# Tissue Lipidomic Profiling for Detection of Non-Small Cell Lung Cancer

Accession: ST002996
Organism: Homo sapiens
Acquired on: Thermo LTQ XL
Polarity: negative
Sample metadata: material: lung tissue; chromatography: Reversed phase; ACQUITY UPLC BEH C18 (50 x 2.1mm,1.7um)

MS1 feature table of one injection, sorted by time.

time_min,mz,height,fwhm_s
13.61,352.9536,1.0e5,9
13.61,1168.7956,9.6e4,5
13.61,600.5005,9.5e4,23
13.61,530.1781,9.5e4,5
13.61,118.9913,8.9e4,16
13.61,340.1300,8.9e4,5
13.61,168.8354,8.1e4,7
13.61,101.0230,8.1e4,47
13.61,501.0921,7.8e4,7
13.63,898.6947,9.7e5,6
13.63,868.6906,4.9e5,5
13.63,1148.7248,4.5e5,6
13.63,1124.7250,3.9e5,7
13.63,824.5796,3.4e5,6
13.63,1072.6935,2.8e5,5
13.63,988.6875,2.2e5,5
13.63,874.5964,2.2e5,5
13.63,139.0059,2.0e5,13
13.63,224.8032,1.6e5,9
13.63,294.1793,1.6e5,15
13.63,936.6783,1.5e5,8
13.63,850.5958,1.3e5,7
13.63,180.9724,1.0e5,13
13.65,676.6259,1.1e6,6
13.65,206.9723,7.5e5,54
13.65,786.6017,3.9e5,5
13.65,964.6885,2.2e5,6
13.65,1034.7374,1.9e5,6
13.65,624.5945,1.8e5,5
13.67,650.6103,9.4e5,5
13.67,728.6422,9.0e5,5
13.67,1170.7668,9.0e5,5
13.67,126.9038,6.0e5,6
13.67,891.6900,5.8e5,5
13.67,680.6208,5.4e5,5
13.67,745.6335,5.1e5,6
13.67,748.6070,4.2e5,3
13.67,1134.7882,3.6e5,5
13.67,131.1990,2.9e5,5
13.67,1197.7865,2.8e5,5
13.67,131.2023,2.7e5,6
13.67,221.0245,2.6e5,34
13.67,271.1037,2.4e5,13
13.67,251.0353,2.4e5,12
13.67,131.3137,2.1e5,5
13.67,131.3106,2.0e5,5
13.67,242.1761,2.0e5,158
13.67,720.6138,1.8e5,6
13.67,162.8926,1.3e5,7
13.67,944.6857,1.3e5,7
13.67,204.9399,1.1e5,12
13.68,864.6708,8.2e5,6
13.68,942.6891,7.7e5,5
13.68,146.0237,7.4e5,29
13.68,790.9763,6.2e5,5
13.68,559.4738,5.0e5,5
13.68,866.6696,3.5e5,5
13.68,158.9745,2.6e5,16
13.68,409.0966,1.9e5,14
13.68,115.9194,1.5e5,13
13.70,774.5279,1.0e6,6
13.70,896.6388,8.8e5,5
13.70,888.6705,6.1e5,6
13.70,759.6095,3.4e5,5
13.72,914.6858,6.9e5,5
13.72,862.6582,3.4e5,7
13.72,149.9935,1.8e5,17
13.74,775.6323,1.1e6,6
13.74,173.4072,5.2e5,5
13.74,734.6303,4.5e5,5
13.74,722.6296,2.4e5,9
13.74,940.7999,2.3e5,8
13.76,942.7030,5.4e5,7
13.76,940.7012,2.4e5,7
13.76,724.6455,1.5e5,9
13.76,165.0185,1.4e5,32
13.76,129.0545,1.0e5,59
13.78,876.6811,9.6e5,7
13.78,214.9248,6.8e5,6
13.78,112.9822,5.6e5,10
13.78,989.6505,4.3e5,8
13.78,903.7189,4.3e5,7
13.78,166.6524,3.7e5,5
13.78,215.1755,3.5e5,6
13.78,235.0628,2.8e5,7
13.78,163.0027,2.1e5,11
13.80,224.0272,1.1e6,5
13.80,705.6156,8.1e5,5
13.80,314.0777,7.1e5,3
13.80,708.6086,6.6e5,5
13.80,241.0565,6.5e5,3
13.80,240.0587,5.4e5,5
13.80,315.0753,5.1e5,3
13.80,749.6168,4.3e5,5
13.80,150.0081,3.4e5,5
13.80,754.6572,2.6e5,5
13.80,103.0767,1.3e5,7
13.82,698.6312,9.6e5,7
13.82,922.6560,2.0e5,5
13.82,236.1053,1.5e5,16
